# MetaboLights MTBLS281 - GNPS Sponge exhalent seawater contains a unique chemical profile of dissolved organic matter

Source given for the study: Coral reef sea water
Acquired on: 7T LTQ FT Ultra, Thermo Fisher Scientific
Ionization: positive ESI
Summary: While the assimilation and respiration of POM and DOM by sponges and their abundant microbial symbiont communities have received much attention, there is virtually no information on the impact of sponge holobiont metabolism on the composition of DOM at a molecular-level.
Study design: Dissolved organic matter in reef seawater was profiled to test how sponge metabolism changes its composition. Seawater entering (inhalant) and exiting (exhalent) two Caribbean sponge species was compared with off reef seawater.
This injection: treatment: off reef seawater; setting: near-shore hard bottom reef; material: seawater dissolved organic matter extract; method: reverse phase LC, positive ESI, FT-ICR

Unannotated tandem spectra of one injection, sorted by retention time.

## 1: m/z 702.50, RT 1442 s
227.0781|100
359.1455|11
567.1489|8
575.3560|15
664.3626|7
666.5078|13
672.3733|8
683.9411|12
685.1158|77
694.2403|10

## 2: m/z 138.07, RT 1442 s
55.9292|10
68.9351|10
94.0354|5
95.9484|100
96.9163|32
110.0444|35
119.9413|35
121.1546|20
123.1119|4
129.0767|15

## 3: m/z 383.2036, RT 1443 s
267.0464|21
281.0290|14
327.0426|100
365.1416|5

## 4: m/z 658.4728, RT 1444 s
227.1306|100
315.2253|7
359.2276|8
415.3049|4
530.1993|7
623.1172|6
640.1387|21
641.1219|90

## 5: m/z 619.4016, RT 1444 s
375.3524|9
393.2091|7
419.1683|100
420.2682|13
491.4137|7
601.1294|22
602.1959|9

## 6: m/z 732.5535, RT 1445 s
366.2459|16
476.4252|46
478.2299|16
496.2732|27
576.0701|23
653.0479|22
695.7871|25
696.5389|34
714.0112|55
714.9733|100

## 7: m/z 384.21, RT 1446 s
207.0045|5
267.1450|21
268.0564|18
281.1320|10
282.0385|12
327.1047|73
328.1265|100
366.1487|6

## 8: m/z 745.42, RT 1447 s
327.1736|6
383.1986|84
384.1969|96
385.1703|100
727.0594|17
745.4113|13

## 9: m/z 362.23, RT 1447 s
184.9666|7
185.9265|6
258.9243|60
259.8705|100
286.7626|15
287.7099|15

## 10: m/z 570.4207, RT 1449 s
227.1768|83
553.1401|100

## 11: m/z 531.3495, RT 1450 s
305.2509|5
331.1611|100
332.0508|11
403.3689|12
443.3358|7
487.2119|11
513.1143|36

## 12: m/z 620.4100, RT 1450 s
419.2582|100
420.2972|59
493.2537|23
532.5437|29
584.1920|41
585.1948|23
593.5101|21
602.0158|38
603.1508|46
611.5895|23

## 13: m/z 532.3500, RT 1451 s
305.1229|6
331.2036|100
332.0807|30
443.4118|7
514.1346|8
515.2347|9

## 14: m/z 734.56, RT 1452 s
593.9298|27
607.1041|26
672.0785|26
689.7856|18
690.4952|22
698.4680|34
699.3193|20
715.9821|100
716.7303|40
725.2366|23

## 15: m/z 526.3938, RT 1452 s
227.2833|65
508.1680|15
509.1410|100

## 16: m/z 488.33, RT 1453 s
287.1405|100
288.2537|18
361.3456|16
395.1939|38
408.0742|18
429.3780|18
443.2048|25
445.0644|28
470.2817|71
471.2901|42

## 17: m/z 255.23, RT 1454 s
80.8771|19
123.0752|22
135.1127|17
137.0977|15
163.1342|14
213.1436|14
219.1152|28
223.0723|17
227.1140|14
237.1215|100

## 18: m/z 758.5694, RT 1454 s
310.2255|28
395.4633|33
478.7256|35
647.9091|34
659.3884|35
694.9577|32
731.0042|33
739.7274|100
740.3869|92
741.4536|40

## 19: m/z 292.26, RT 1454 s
219.1415|100
245.8611|5
247.9604|5
264.2970|7
274.1034|25
275.2364|11

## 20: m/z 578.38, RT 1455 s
196.0733|100
383.3232|41
410.4692|24
450.1847|27
519.4076|28
534.8815|28
559.2798|25
560.0604|62
560.7759|39
561.2954|35

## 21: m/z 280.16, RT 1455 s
148.9400|32
149.9544|34
204.8138|26
205.9093|100
220.2470|9
234.0236|9
245.1944|30
262.0974|49
263.2425|47
265.2520|8

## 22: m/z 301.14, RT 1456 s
169.1198|11
227.0818|11
231.0495|11
240.0880|14
241.2109|14
245.0689|20
255.0867|27
257.0777|10
283.1135|100
284.0937|16

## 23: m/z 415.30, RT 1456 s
241.1463|5
357.0972|9
369.3026|9
371.3534|10
374.7674|7
379.1388|11
379.6593|4
387.0920|5
397.1097|100
398.0497|34

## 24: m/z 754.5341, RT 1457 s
571.4203|23
694.6968|10
695.2814|100
718.1547|6
736.9580|10

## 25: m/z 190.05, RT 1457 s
133.9807|5
147.9865|19
149.0119|100
161.9657|10
172.0517|16
173.1149|16

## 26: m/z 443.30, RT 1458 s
238.9724|11
243.1181|30
358.2446|12
369.0976|12
383.1429|12
397.3160|11
399.1960|25
407.1738|24
425.1174|100
426.1718|18

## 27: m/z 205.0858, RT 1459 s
126.9919|5
148.9807|100
163.0853|5
177.0748|4
187.0954|15

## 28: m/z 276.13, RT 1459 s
135.1268|9
137.8574|12
190.1818|8
217.1375|10
228.1148|8
230.2205|15
234.1193|13
248.2573|18
258.1488|100
259.2037|11

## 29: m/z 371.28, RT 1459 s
254.9889|11
311.1595|11
313.1559|11
325.0290|11
325.8731|10
343.0242|21
344.0627|15
352.2791|12
353.1320|100
354.2258|36

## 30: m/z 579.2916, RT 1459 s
196.0303|13
301.0780|100
452.4163|13
476.1768|14
482.8614|12
483.9218|17
535.5714|18
543.3239|22
560.9650|64
562.3015|35

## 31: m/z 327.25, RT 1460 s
226.2065|9
267.1419|12
269.2738|10
281.0866|22
282.3270|11
283.0992|16
285.1787|9
291.1620|12
309.1049|100
310.0310|26

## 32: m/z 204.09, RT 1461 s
125.9628|75
138.0525|13
144.1562|7
148.1148|5
162.0430|7
168.0341|52
175.9976|7
185.9944|100
187.1409|11
189.0875|8

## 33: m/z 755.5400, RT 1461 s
572.4443|14
586.8356|5
632.2740|7
694.5319|7
695.2665|25
696.3332|100
723.0566|6
736.7044|5
737.2585|11
737.8644|8

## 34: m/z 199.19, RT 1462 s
80.8839|14
82.9955|18
97.0480|25
111.0323|20
153.0673|20
154.9294|17
157.0289|21
170.9076|18
181.0382|100
181.9783|31

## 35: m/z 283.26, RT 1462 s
157.1283|6
185.0462|5
199.1573|9
223.0934|5
227.0738|4
241.0145|12
247.1727|20
255.1306|9
265.1289|100
266.1069|8

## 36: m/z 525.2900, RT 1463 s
359.1385|19
397.2468|19
445.2892|20
467.3552|23
478.9959|26
481.1731|36
489.2020|75
506.9852|100
508.0918|67
510.0801|25

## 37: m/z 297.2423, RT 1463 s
183.1527|18
205.1866|5
237.0853|7
251.0790|11
255.1659|5
261.0677|6
265.1258|7
269.0471|5
279.1822|100
280.1347|10

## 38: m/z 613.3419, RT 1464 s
429.1731|11
458.1291|10
508.9589|12
551.2913|11
567.1521|24
569.3811|14
570.5161|22
577.0552|15
595.0601|100
596.3204|10

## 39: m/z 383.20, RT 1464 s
267.0804|22
270.9362|9
281.1802|14
323.2084|15
327.1324|100
339.2765|10
347.3422|8
351.1139|14
355.0447|11
365.1031|79

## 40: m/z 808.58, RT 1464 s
613.4911|31
620.9249|27
681.3357|29
744.8661|42
746.0756|66
760.1159|26
763.9722|43
772.1804|70
790.2958|100
791.1532|30

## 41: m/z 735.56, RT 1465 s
435.0726|37
566.0797|43
590.1621|49
607.4001|51
622.9093|38
662.9350|47
674.9791|35
716.8557|43
717.5369|100
718.2803|39

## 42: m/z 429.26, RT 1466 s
375.2246|11
384.2434|15
385.3723|11
387.0817|9
388.2293|12
393.0719|12
396.2387|16
402.4271|13
410.3360|20
411.1173|100

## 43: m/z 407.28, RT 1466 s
219.1229|12
221.0983|51
236.9380|12
265.0562|100
279.2048|7
305.2050|7
361.1503|58
362.1859|7
371.1158|8
389.1630|53

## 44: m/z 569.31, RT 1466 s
440.9813|14
442.4153|10
479.2490|9
504.8843|11
510.2757|10
511.3643|10
525.2856|18
533.4518|19
551.1619|100
551.9901|14

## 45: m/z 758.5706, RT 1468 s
358.3385|42
474.9139|42
593.1295|41
631.2735|93
639.3493|61
645.2443|43
701.1989|29
715.1608|27
741.2709|100
745.2639|32

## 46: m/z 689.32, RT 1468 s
349.1489|32
441.1808|37
561.3180|89
573.2094|22
625.3118|35
651.1320|29
652.7485|58
653.6129|26
670.4593|43
671.2256|100

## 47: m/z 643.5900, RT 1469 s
434.2436|26
515.3558|38
522.4306|28
537.2203|30
579.6621|24
597.0244|53
599.3962|38
607.0554|48
625.0585|100
626.1064|56

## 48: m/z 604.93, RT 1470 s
479.9974|18
545.3999|24
546.3940|14
559.1600|25
560.2937|15
561.2288|21
569.3656|47
586.3582|82
587.1874|100
595.8729|20

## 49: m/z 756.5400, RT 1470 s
391.3139|12
523.8100|12
573.5248|24
628.2730|25
674.3445|14
675.1707|11
694.1748|10
696.3013|30
697.4239|100
738.4100|25

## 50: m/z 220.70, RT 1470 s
147.0759|11
174.0130|13
175.1228|11
178.0524|16
179.0226|19
192.0288|21
193.2333|18
202.0218|100
203.1215|77
204.0681|37

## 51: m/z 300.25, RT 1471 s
89.9110|100
117.8940|17
198.9825|13
227.1679|24
254.2809|9
258.2246|12
268.1285|12
272.1510|21
282.0705|71
283.0251|28

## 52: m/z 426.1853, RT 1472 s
257.0981|12
299.2075|12
372.2761|11
379.2304|11
381.3245|11
382.0748|9
398.2438|14
407.2069|23
408.1484|100
409.1606|13

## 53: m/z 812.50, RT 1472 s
450.1762|5
480.1169|4
550.4121|5
684.3802|10
695.4581|9
707.1713|6
754.3354|100
759.4342|5
768.4588|6
793.6239|13

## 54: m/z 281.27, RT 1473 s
95.0322|6
179.0192|5
221.1961|7
222.2244|6
235.1320|12
245.2264|11
246.1983|47
253.2046|11
263.0578|71
264.2124|100

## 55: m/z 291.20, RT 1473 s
161.1273|8
204.9308|21
231.1655|13
247.2165|13
249.2184|15
255.1421|10
261.1971|8
262.9716|16
273.1573|100
274.1112|29

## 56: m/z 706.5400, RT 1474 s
306.3693|35
452.4111|39
578.3600|79
584.3088|38
661.0175|28
677.4280|30
679.0140|45
687.8522|78
688.4286|100
689.1436|72

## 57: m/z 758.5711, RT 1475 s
466.5495|36
612.0618|40
630.7150|45
689.6050|38
697.7941|40
714.3429|63
719.9806|45
722.5651|89
738.4777|78
740.1000|100

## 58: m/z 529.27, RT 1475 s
285.2834|27
289.2483|14
303.0314|47
485.1323|56
488.3091|15
492.9319|41
499.3573|16
510.7512|22
511.3161|100
512.1456|19

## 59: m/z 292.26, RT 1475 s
219.1119|100
232.2121|4
246.2649|7
248.1909|4
249.1855|7
250.2262|9
264.2108|7
265.1687|5
274.1487|26
275.1632|12

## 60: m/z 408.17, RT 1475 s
202.0266|9
249.1580|14
336.3528|8
346.7881|8
348.2059|15
364.3476|8
365.1741|12
389.2842|10
390.0837|100
390.9261|12

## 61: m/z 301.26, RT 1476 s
89.8754|100
90.9030|11
255.0768|4
283.1069|23

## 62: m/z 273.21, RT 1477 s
185.0270|4
199.0479|43
216.9175|7
241.1193|100
255.1316|6
259.0088|11

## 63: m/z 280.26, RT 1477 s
149.0524|6
165.0253|5
179.1059|7
206.1131|5
245.1777|73
252.0699|4
262.0862|33
263.1661|100

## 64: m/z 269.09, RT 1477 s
193.9700|33
194.9262|100
227.1677|6
251.0831|24

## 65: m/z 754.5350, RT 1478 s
571.4107|15
695.3922|100

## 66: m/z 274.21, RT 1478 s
199.0402|13
200.0911|35
215.2251|5
218.0104|6
231.9909|6
241.0414|10
242.1023|100
246.1769|5
256.0766|20
259.9880|10

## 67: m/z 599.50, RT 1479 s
392.0226|23
470.9452|44
519.2339|32
536.2688|20
553.6295|46
554.8103|26
556.4256|24
564.3599|33
581.0888|100
582.3472|60

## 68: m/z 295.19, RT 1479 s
221.0879|8
249.1587|10
250.1426|12
252.1739|9
259.1688|15
263.2574|7
267.1002|18
276.2809|12
277.0678|100
278.1113|13

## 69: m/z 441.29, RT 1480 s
315.1131|47
367.1975|21
381.1016|27
395.1187|15
396.3727|24
397.2630|30
413.3361|26
422.3022|36
423.1016|100
424.0266|38

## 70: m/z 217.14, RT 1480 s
134.9769|5
144.0234|6
172.1559|6
173.1727|12
175.0767|8
175.9113|8
181.1165|4
189.0943|16
199.0295|100
200.0234|8

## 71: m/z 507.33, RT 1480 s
300.0802|23
381.1584|92
421.3851|28
422.4477|21
449.1770|56
463.4218|55
471.1936|38
478.9518|26
489.1049|100
489.9851|38

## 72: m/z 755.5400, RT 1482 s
572.3414|16
606.5078|5
627.2363|9
695.1882|21
695.7446|7
696.5408|100
737.1960|11

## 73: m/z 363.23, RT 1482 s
212.8309|8
264.1826|8
303.2079|6
309.1662|100
317.0761|15
319.2005|6
327.1353|6
335.0432|9
345.1074|90
346.0492|7

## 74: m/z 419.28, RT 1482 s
293.1149|100
294.2350|23
334.7348|12
359.3061|17
361.0485|15
375.2733|30
383.2337|19
391.2123|13
401.0102|92
402.2403|26

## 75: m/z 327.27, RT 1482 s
184.9322|5
263.2467|4
267.1087|9
281.1825|8
283.0163|4
285.0997|6
291.2683|5
299.1409|9
309.1470|100
310.2733|12

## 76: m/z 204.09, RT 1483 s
125.9598|69
137.9605|8
144.9919|6
161.9706|8
163.1369|5
167.8933|38
176.0280|10
186.0389|100
187.1001|7
189.1695|15

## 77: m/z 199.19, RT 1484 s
80.8727|31
82.9089|28
84.0627|18
97.0334|20
110.9940|24
125.0524|15
143.1560|21
163.0929|15
166.9732|15
180.9375|100

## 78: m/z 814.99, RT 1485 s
583.5333|17
638.3278|23
639.2630|17
657.4410|20
687.0108|34
728.5991|16
746.7875|28
754.4606|100
756.5062|19
796.1834|39

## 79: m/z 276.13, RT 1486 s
190.1328|12
203.0561|11
216.1494|11
230.2010|27
233.1891|14
234.1086|13
247.1069|11
247.9873|33
258.1181|100
259.0774|24

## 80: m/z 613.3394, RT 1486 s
424.3256|4
435.0855|3
437.2878|3
485.1208|10
569.3730|5
577.1533|2
594.8417|6
595.4164|21
596.0817|7
613.3306|100

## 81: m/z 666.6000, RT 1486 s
306.9565|20
501.3148|32
539.0620|35
571.2893|16
622.0025|25
623.1822|38
630.3594|33
631.1319|25
648.1035|51
648.9815|100

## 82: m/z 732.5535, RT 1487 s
452.5086|39
476.3359|97
478.2838|100
604.1491|44
670.5664|76
688.4486|72
689.1603|73
709.9217|43
713.8347|45
714.5374|44

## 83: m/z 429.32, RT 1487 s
260.1140|8
261.0884|41
304.9174|9
371.1026|15
384.0930|9
385.3537|11
387.2009|21
388.0095|8
411.2436|100
412.0810|9

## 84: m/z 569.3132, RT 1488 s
297.2551|13
357.8784|12
399.9692|20
441.1635|14
442.1690|40
463.1145|12
509.4811|20
525.0410|23
533.3101|34
551.2172|100

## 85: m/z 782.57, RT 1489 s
418.9108|41
424.2863|46
528.3722|37
640.3740|57
654.2391|54
722.1141|33
737.1595|48
752.3589|57
764.5775|100
765.2531|82

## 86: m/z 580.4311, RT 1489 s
412.2019|5
480.3103|5
517.3010|7
519.1105|7
536.4922|6
537.2783|5
544.3476|15
559.7010|6
562.3185|100
563.2333|13

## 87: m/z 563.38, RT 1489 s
298.0783|15
435.2042|15
492.1689|21
503.1694|13
505.3125|14
519.1549|13
527.2695|30
545.0637|100
546.5627|12
548.8239|11

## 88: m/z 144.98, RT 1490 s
84.9172|100
86.0514|36
88.1018|23
99.0107|41
101.9083|16
103.0372|16
114.8733|17
124.0378|16
126.8670|80
127.9877|37

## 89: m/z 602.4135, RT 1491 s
274.2184|5
392.4574|11
489.3038|100
490.3040|29
519.6888|5
531.1194|6
566.1483|5
584.3632|76
585.2513|21

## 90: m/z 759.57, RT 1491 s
461.4034|56
569.1678|51
640.4589|55
641.3937|48
655.5681|64
698.5712|48
701.5208|60
723.6313|54
741.1379|100
741.6811|70

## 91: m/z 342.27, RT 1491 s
283.0073|9
296.0592|23
297.0394|21
300.0623|20
306.2462|12
313.9347|16
315.2523|11
324.0895|100
325.2562|23
327.3904|13

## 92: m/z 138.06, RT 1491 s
68.8832|6
94.9542|8
96.0163|100
97.0138|32
110.0409|30
111.0022|4
120.1344|14
120.8954|18

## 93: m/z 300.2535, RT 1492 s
89.9329|75
227.1084|12
240.2200|12
254.0969|25
254.9903|23
256.1498|17
272.0999|19
272.9409|16
282.1249|100
283.1409|26

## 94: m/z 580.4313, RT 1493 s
243.1788|8
255.3023|7
453.1411|30
499.2421|8
521.0864|8
535.1477|11
537.1830|17
562.3071|11
563.2859|100
564.1750|32

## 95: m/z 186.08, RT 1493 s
125.9099|15
127.0047|7
130.0811|8
138.0245|11
139.9333|7
143.9358|30
167.9265|100

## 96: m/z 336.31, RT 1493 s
151.0968|26
276.0607|13
281.3035|12
290.1610|13
292.1398|19
294.2871|17
300.3570|14
308.3580|21
318.2106|100
319.0197|100

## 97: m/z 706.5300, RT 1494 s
532.1688|21
536.4338|19
578.8024|32
587.3065|22
604.0666|19
629.2695|18
664.2264|22
687.6649|65
688.2318|100
689.0068|34

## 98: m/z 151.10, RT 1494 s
62.9705|5
69.0023|6
95.0662|11
107.0403|11
109.0084|37
122.9846|21
123.8963|6
132.9214|100
133.9965|15

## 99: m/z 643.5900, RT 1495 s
341.3067|22
347.2969|16
367.1598|20
514.7402|20
515.3509|37
567.9825|17
599.1868|36
602.2308|24
625.2109|100
625.9763|28

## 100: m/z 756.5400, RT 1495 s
396.1548|11
571.4506|19
573.5157|16
581.4561|17
600.1434|20
696.5049|19
697.2791|100
713.1498|11
737.9019|27
738.4214|25
